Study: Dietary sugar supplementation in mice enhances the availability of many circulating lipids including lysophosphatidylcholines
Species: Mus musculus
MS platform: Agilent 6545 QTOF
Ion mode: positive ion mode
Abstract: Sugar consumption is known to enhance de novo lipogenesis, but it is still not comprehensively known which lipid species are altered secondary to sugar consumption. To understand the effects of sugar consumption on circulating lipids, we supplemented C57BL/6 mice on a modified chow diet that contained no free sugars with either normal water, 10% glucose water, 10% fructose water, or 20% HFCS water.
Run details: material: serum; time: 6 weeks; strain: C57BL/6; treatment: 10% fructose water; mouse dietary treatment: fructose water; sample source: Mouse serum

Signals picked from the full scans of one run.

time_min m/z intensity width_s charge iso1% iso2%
1.39 197.1 6.3e2 7 - - -
1.39 594.4 5.8e2 7 1 48 -
1.39 666.4 4.9e2 5 - - -
1.39 384.2 4.5e2 8 - - -
1.39 555.3 4.3e2 6 - - -
1.39 583.3 4.3e2 5 - - -
1.39 206.2 4.0e2 6 - - -
1.39 745.4 3.9e2 3 - - -
1.39 348.2 3.5e2 3 - - -
1.40 652.4 2.0e3 7 - - -
1.40 613.3 1.7e3 4 1 28 -
1.40 242.1 1.3e3 5 - - -
1.40 459.3 1.1e3 6 - - -
1.40 506.3 1.0e3 6 1 30 -
1.40 297.2 9.7e2 4 - - -
1.40 462.3 9.3e2 7 - - -
1.40 385.1 9.2e2 4 - - -
1.40 181.2 8.1e2 3 - - -
1.40 495.2 8.0e2 5 - - -
1.40 526.9 5.5e2 5 - - -
1.40 250.2 4.4e2 6 - - -
1.40 220.1 3.7e2 3 - - -
1.41 195.1 1.1e3 6 - - -
1.41 164.1 8.3e2 3 - - -
1.41 657.4 7.9e2 5 - - -
1.41 200.0 7.6e2 3 - - -
1.41 257.3 7.5e2 7 - - -
1.41 503.3 7.1e2 6 1 46 -
1.41 429.2 4.6e2 4 - - -
1.41 406.2 4.5e2 4 - - -
1.41 226.2 4.5e2 5 - - -
1.41 848.5 4.0e2 13 - - -
1.41 547.3 3.8e2 6 - - -
1.41 264.2 3.2e2 5 - - -
1.42 227.0 2.1e3 4 1 15 -
1.42 415.3 2.0e3 7 1 30 -
1.42 363.2 1.6e3 2 - - -
1.42 423.2 1.2e3 4 - - -
1.42 183.1 9.8e2 4 - - -
1.42 220.1 8.6e2 4 - - -
1.42 511.3 7.6e2 4 - - -
1.42 246.2 7.5e2 6 - - -
1.42 210.2 6.2e2 2 - - -
1.42 701.4 6.0e2 5 - - -
1.42 194.2 5.5e2 2 - - -
1.42 638.4 4.7e2 6 - - -
1.42 335.2 1.8e3 6 1 23 -
1.42 379.2 1.4e3 5 1 35 -
1.42 467.2 9.0e2 5 - - -
1.42 418.3 8.6e2 7 - - -
1.42 550.3 7.7e2 6 - - -
1.42 155.2 7.7e2 5 - - -
1.42 374.2 6.7e2 6 - - -
1.42 362.2 6.0e2 7 - - -
1.42 209.2 4.3e2 7 - - -
1.42 168.2 4.2e2 4 - - -
1.42 760.5 3.8e2 15 - - -
1.42 702.9 3.4e2 2 - - -
1.43 275.1 2.1e3 4 - - -
1.43 230.1 1.6e3 6 - - -
1.43 385.3 1.4e3 3 - - -
1.43 221.1 7.3e2 7 - - -
1.43 768.5 7.0e2 3 - - -
1.43 430.9 5.4e2 3 - - -
1.43 566.9 4.3e2 3 - - -
1.43 209.1 4.3e2 9 - - -
1.43 260.2 3.4e2 5 - - -
1.44 319.1 1.1e3 3 - - -
1.44 453.2 1.1e3 4 - - -
1.44 188.1 1.1e3 8 - - -
1.44 245.1 1.0e3 9 - - -
1.44 211.1 7.5e2 4 - - -
1.44 170.1 6.3e2 7 - - -
1.44 271.0 6.2e2 3 - - -
1.44 232.2 5.2e2 3 - - -
1.44 407.2 3.4e2 2 - - -
1.44 244.2 3.3e2 3 - - -
1.45 177.1 2.0e3 8 - - -
1.45 409.2 1.7e3 4 - - -
1.45 291.1 1.7e3 4 - - -
1.45 216.1 1.6e3 3 - - -
1.45 230.2 7.7e2 6 - - -
1.45 156.1 5.9e2 11 - - -
1.45 363.2 5.8e2 4 - - -
1.45 240.1 5.2e2 6 - - -
1.45 534.3 4.9e2 6 - - -
1.45 541.3 4.8e2 3 - - -
1.45 151.1 3.5e2 5 - - -
1.46 155.1 2.0e3 3 - - -
1.46 156.1 1.2e3 3 - - -
1.46 172.1 7.9e2 3 - - -
1.46 497.2 6.6e2 3 - - -
1.46 490.3 5.8e2 10 - - -
1.46 333.1 5.8e2 6 - - -
1.46 377.2 5.4e2 2 - - -
1.46 460.3 5.2e2 7 - - -
1.46 301.2 4.6e2 10 - - -
1.46 578.4 3.2e2 3 - - -
1.47 245.1 1.7e3 3 - - -
1.47 289.1 9.6e2 4 - - -
1.47 446.3 8.1e2 6 - - -
1.47 181.0 7.5e2 5 - - -
1.47 303.1 6.2e2 4 - - -
1.47 386.2 5.7e2 7 - - -
1.47 186.1 4.3e2 7 - - -
1.47 474.3 4.0e2 10 - - -
1.47 319.2 1.2e3 3 - - -
1.47 151.1 1.1e3 3 - - -
1.47 402.3 1.1e3 5 - - -
1.47 358.2 9.4e2 7 - - -
1.47 275.1 9.1e2 4 - - -
1.47 314.2 6.4e2 14 - - -
1.47 342.2 6.4e2 5 - - -
1.47 341.2 6.1e2 6 - - -
1.47 253.2 5.8e2 3 - - -
1.47 187.1 3.4e2 2 - - -
1.47 210.1 3.4e2 4 - - -
1.48 231.1 1.2e3 4 - - -
1.48 297.2 1.1e3 6 - - -
1.48 233.2 7.7e2 3 - - -
1.48 267.1 6.5e2 4 - - -
1.48 220.1 5.0e2 7 - - -
1.48 236.2 4.0e2 13 - - -
1.49 233.1 8.6e2 4 - - -
1.49 184.2 6.6e2 10 - - -
1.50 345.2 4.0e2 9 - - -
1.51 264.9 8.7e2 6 - - -
1.51 416.3 5.0e2 4 - - -
1.51 203.1 8.6e2 8 - - -
1.51 236.2 7.7e2 1 - - -
1.51 462.8 6.5e2 7 - - -
1.51 467.3 5.9e2 3 - - -
1.53 300.7 1.1e3 4 - - -
1.53 242.9 1.0e3 12 - - -
1.53 289.2 9.5e2 5 - - -
1.53 434.8 6.0e2 5 - - -
1.53 386.3 5.6e2 6 - - -
1.53 177.1 5.2e2 6 - - -
1.53 400.3 5.0e2 5 - - -
1.53 164.1 4.4e2 6 - - -
1.53 682.8 4.4e2 4 - - -
1.53 333.2 4.0e2 4 - - -
1.53 302.2 3.7e2 7 - - -
1.53 224.1 3.6e2 9 - - -
1.53 456.8 3.5e2 10 - - -
1.54 195.1 1.2e3 2 - - -
1.54 193.1 1.0e3 4 - - -
1.54 153.1 9.2e2 4 - - -
1.54 236.2 8.6e2 3 - - -
1.54 186.2 6.0e2 2 - - -
1.54 340.2 6.0e2 6 - - -
1.54 504.3 5.6e2 5 - - -
1.54 330.2 5.4e2 8 - - -
1.54 372.3 5.3e2 5 - - -
1.54 356.2 5.3e2 7 - - -
1.54 428.3 4.1e2 3 - - -
1.54 660.8 3.8e2 8 - - -
1.54 250.2 3.6e2 9 - - -
1.54 518.3 3.3e2 9 - - -
1.55 351.6 1.4e3 4 - - -
1.55 1051.7 1.1e3 3 1 67 -
1.55 191.1 7.6e2 3 - - -
1.55 202.2 6.8e2 8 - - -
1.55 430.3 6.3e2 4 - - -
1.55 567.4 5.9e2 3 - - -
1.55 474.3 5.6e2 5 - - -
1.55 384.2 5.6e2 10 - - -
1.55 311.2 5.2e2 7 - - -
1.55 303.2 4.3e2 5 - - -
1.55 444.3 4.3e2 3 - - -
1.55 267.2 4.2e2 5 - - -
1.55 199.1 4.0e2 5 - - -
1.55 250.2 3.6e2 4 - - -
1.56 347.2 6.5e2 9 - - -
1.56 202.1 5.7e2 4 - - -
1.56 223.1 4.9e2 16 - - -
1.56 325.2 4.0e2 4 - - -
1.56 585.4 3.6e2 3 - - -
1.56 351.2 1.9e3 5 - - -
1.56 204.1 7.8e2 3 - - -
1.56 184.2 7.5e2 4 - - -
1.56 334.7 6.3e2 4 - - -
1.56 351.9 6.2e2 3 - - -
1.56 532.4 4.0e2 7 - - -
1.56 414.3 3.5e2 3 - - -
1.56 206.2 3.2e2 2 - - -
1.57 273.2 1.3e3 2 - - -
1.57 576.4 5.5e2 5 - - -
1.57 192.2 5.2e2 6 - - -
1.57 638.8 5.1e2 16 - - -
1.57 259.2 4.5e2 6 - - -
1.57 281.1 4.2e2 4 - - -
1.57 152.1 3.8e2 6 - - -
1.57 279.1 3.7e2 9 - - -
1.57 180.1 3.7e2 9 - - -
1.57 434.9 3.6e2 9 - - -
1.58 238.1 1.0e3 7 - - -
1.58 440.9 8.4e2 16 - - -
1.58 159.1 5.6e2 3 - - -
1.58 370.2 4.1e2 6 - - -
1.59 418.9 1.2e3 25 - - -
1.59 216.1 1.2e3 9 - - -
1.59 257.2 8.2e2 3 - - -
1.59 616.8 8.2e2 23 - - -
1.59 296.2 7.2e2 2 - - -
1.59 151.1 3.9e2 3 - - -
1.59 312.2 3.8e2 4 - - -
1.59 155.1 3.3e2 5 - - -
1.60 287.1 6.9e2 4 - - -
1.60 198.1 5.1e2 9 - - -
1.60 206.2 5.0e2 5 - - -
1.60 252.2 4.9e2 4 - - -
1.60 153.1 4.9e2 3 - - -
1.60 444.3 4.6e2 5 - - -
1.60 428.3 4.6e2 9 - - -
1.61 237.1 9.7e2 6 - - -
1.61 320.2 6.1e2 5 - - -
1.61 274.2 5.7e2 8 - - -
1.61 400.3 5.6e2 6 - - -
1.61 278.2 5.3e2 2 - - -
1.61 175.1 5.0e2 21 - - -
1.61 225.2 4.6e2 5 - - -
1.61 307.2 3.2e2 3 - - -
1.61 151.1 7.3e2 2 - - -
1.61 329.2 6.4e2 5 - - -
1.61 255.2 6.3e2 7 - - -
1.61 179.1 5.1e2 7 - - -
1.61 264.2 5.1e2 10 - - -
1.61 331.2 4.4e2 5 - - -
1.61 814.8 4.4e2 12 - - -
1.61 990.7 4.0e2 12 - - -
1.62 251.2 9.7e2 4 - - -
1.62 251.1 9.1e2 9 - - -
1.62 197.1 8.4e2 6 - - -
1.62 263.2 6.3e2 4 - - -
1.62 267.2 4.6e2 6 - - -
1.62 848.5 4.0e2 21 - - -
1.62 472.3 3.9e2 5 - - -
1.62 269.2 3.6e2 5 - - -
1.62 458.3 3.6e2 10 - - -
1.62 204.2 3.4e2 3 - - -
1.62 356.3 3.3e2 3 - - -
1.62 760.5 3.2e2 7 - - -
1.62 546.4 3.2e2 7 - - -
1.62 288.2 3.2e2 6 - - -
1.63 296.2 1.5e3 2 - - -
1.63 226.2 1.3e3 2 - - -
1.63 265.1 4.6e2 4 - - -
1.63 804.5 3.7e2 11 - - -
1.63 502.4 3.5e2 3 - - -
1.64 159.1 2.0e3 7 - - -
1.64 748.8 8.2e2 7 - - -
1.64 181.1 7.2e2 7 - - -
1.64 212.2 5.5e2 7 - - -
1.64 193.1 5.0e2 8 - - -
1.64 151.1 4.7e2 2 - - -
1.64 264.2 4.6e2 6 - - -
1.64 252.2 4.5e2 5 - - -
1.64 167.2 4.5e2 5 - - -
1.64 570.3 3.7e2 4 - - -
1.64 212.1 3.4e2 4 - - -
1.64 309.2 3.3e2 4 - - -
1.65 323.2 4.4e2 9 - - -
1.65 216.2 4.0e2 6 - - -
1.66 297.2 4.3e2 7 - - -
1.66 211.1 1.3e3 8 - - -
1.66 345.2 9.9e2 7 - - -
1.66 175.1 4.2e2 6 - - -
1.66 716.4 3.7e2 6 - - -
1.68 278.2 8.7e2 7 - - -
1.68 215.1 7.4e2 2 - - -
1.70 192.1 2.2e3 8 - - -
1.70 258.1 3.6e2 12 - - -
1.71 222.1 4.9e2 10 - - -
1.71 302.2 4.4e2 9 - - -
1.71 221.2 4.2e2 4 - - -
1.71 165.1 3.7e2 9 - - -
1.71 248.2 3.4e2 3 - - -
1.71 1166.7 3.2e2 9 - - -
1.71 220.1 1.3e3 5 - - -
1.71 265.1 7.8e2 7 - - -
1.71 231.1 7.1e2 7 - - -
1.71 219.2 4.7e2 12 - - -
1.72 162.1 1.0e3 6 - - -
1.72 445.6 9.2e2 18 - - -
1.72 378.3 4.3e2 6 - - -
1.72 414.2 4.1e2 9 - - -
1.73 403.2 5.7e2 9 - - -
1.74 334.3 1.4e3 6 - - -
1.74 246.2 5.5e2 5 - - -
1.74 513.4 5.0e2 9 - - -
1.75 244.2 1.7e3 5 - - -
1.75 208.2 1.7e3 3 - - -
1.75 225.1 1.2e3 7 - - -
1.75 181.2 1.2e3 9 - - -
1.75 668.0 9.6e2 16 1 45 -
1.75 332.2 8.8e2 7 - - -
1.75 265.1 7.8e2 6 - - -
1.75 381.3 4.1e2 5 - - -
1.75 269.2 3.2e2 3 - - -
1.76 227.2 1.4e3 6 1 18 -
1.76 446.0 9.9e2 11 - - -
1.76 468.2 5.7e2 7 - - -
1.76 207.1 5.2e2 15 - - -
1.76 230.2 4.7e2 5 - - -
1.76 760.5 3.7e2 6 - - -
1.76 180.2 1.1e3 6 - - -
1.76 668.5 7.4e2 15 - - -
1.76 282.2 5.3e2 8 - - -
1.76 202.2 3.8e2 5 - - -
1.77 163.1 8.6e2 8 - - -
1.77 315.2 6.3e2 8 - - -
1.77 293.2 6.2e2 2 - - -
1.77 173.1 5.0e2 6 - - -
1.77 393.1 5.0e2 6 - - -
1.77 262.1 4.3e2 5 - - -
1.77 508.2 4.2e2 4 - - -
1.77 214.2 4.1e2 8 - - -
1.77 428.3 3.2e2 4 - - -
1.77 191.1 3.2e2 3 - - -
1.78 255.1 4.0e2 5 - - -
1.78 225.2 3.9e2 6 - - -
1.79 293.1 1.4e3 5 - - -
1.79 209.2 1.2e3 12 - - -
1.80 466.2 1.7e3 7 1 21 -
1.80 184.2 1.0e3 5 - - -
1.80 538.3 7.4e2 7 - - -
1.80 316.2 3.4e2 5 - - -
1.80 243.2 1.1e3 6 - - -
1.80 278.2 1.1e3 8 - - -
1.80 473.1 7.8e2 8 - - -
1.80 195.2 5.2e2 4 - - -
1.81 474.3 8.7e2 2 - - -
1.81 452.2 8.6e2 8 - - -
1.83 389.6 6.5e2 8 - - -
1.85 347.2 6.1e2 7 - - -
1.85 280.3 6.0e2 13 - - -
1.85 221.2 4.4e2 7 - - -
1.85 253.2 3.7e2 7 - - -
1.85 274.2 1.0e3 5 - - -
1.85 211.2 7.8e2 10 - - -
1.85 175.1 6.0e2 4 - - -
1.85 552.3 5.7e2 7 - - -
1.85 369.3 5.3e2 6 - - -
1.85 257.2 4.2e2 4 - - -
1.87 239.2 1.2e3 5 - - -
1.87 279.2 5.8e2 5 - - -
1.87 179.1 4.7e2 11 - - -
1.87 197.2 3.4e2 4 - - -
1.88 250.2 1.1e3 6 - - -
1.88 398.3 1.1e3 5 1 29 -
1.88 512.3 6.8e2 5 1 55 -
1.88 166.1 5.7e2 4 - - -
1.88 280.3 4.5e2 4 - - -
1.88 209.2 3.9e2 5 - - -
1.88 716.4 3.4e2 6 - - -
1.89 748.8 1.3e3 36 - - -
1.89 373.2 9.6e2 6 - - -
1.89 968.8 5.4e2 59 - - -
1.89 244.2 4.3e2 2 - - -
1.90 200.2 9.0e2 4 - - -
1.90 357.2 8.0e2 4 - - -
1.90 261.1 6.2e2 3 - - -
1.90 229.2 5.8e2 4 - - -
1.90 352.2 3.8e2 3 - - -
1.90 476.3 1.6e3 2 - - -
1.91 447.3 4.5e2 5 - - -
1.91 660.4 4.1e2 3 - - -
1.92 368.3 1.5e3 8 - - -
1.92 351.2 1.1e3 8 - - -
1.93 163.1 1.1e3 6 - - -
1.94 246.2 1.1e3 4 - - -
1.94 445.2 8.0e2 7 - - -
1.94 177.1 4.2e2 5 - - -
1.95 189.1 6.8e2 6 - - -
1.95 514.4 6.5e2 10 - - -
1.95 219.2 6.2e2 7 - - -
1.95 233.1 4.1e2 2 - - -
1.95 811.3 2.1e3 7 1 53 19
1.95 433.2 1.1e3 10 - - -
1.95 428.1 5.7e2 5 - - -
1.95 219.1 4.6e2 6 - - -
1.95 623.4 4.5e2 6 - - -
1.96 508.2 1.5e3 6 1 28 -
1.96 203.1 1.2e3 8 - - -
1.96 193.1 8.4e2 8 - - -
1.96 622.4 6.7e2 5 - - -
1.96 231.1 5.0e2 5 - - -
1.96 223.2 4.1e2 7 - - -
1.97 505.3 1.5e3 7 1 32 -
1.97 157.1 6.4e2 7 - - -
1.97 371.2 6.0e2 7 - - -
1.97 418.2 5.3e2 10 - - -
1.97 601.4 4.0e2 11 - - -
1.98 533.3 5.6e2 8 - - -
1.98 158.2 4.7e2 2 - - -
1.98 535.8 4.0e2 8 - - -
1.99 427.1 1.4e3 9 - - -
1.99 163.1 6.6e2 4 - - -
1.99 233.1 4.1e2 4 - - -
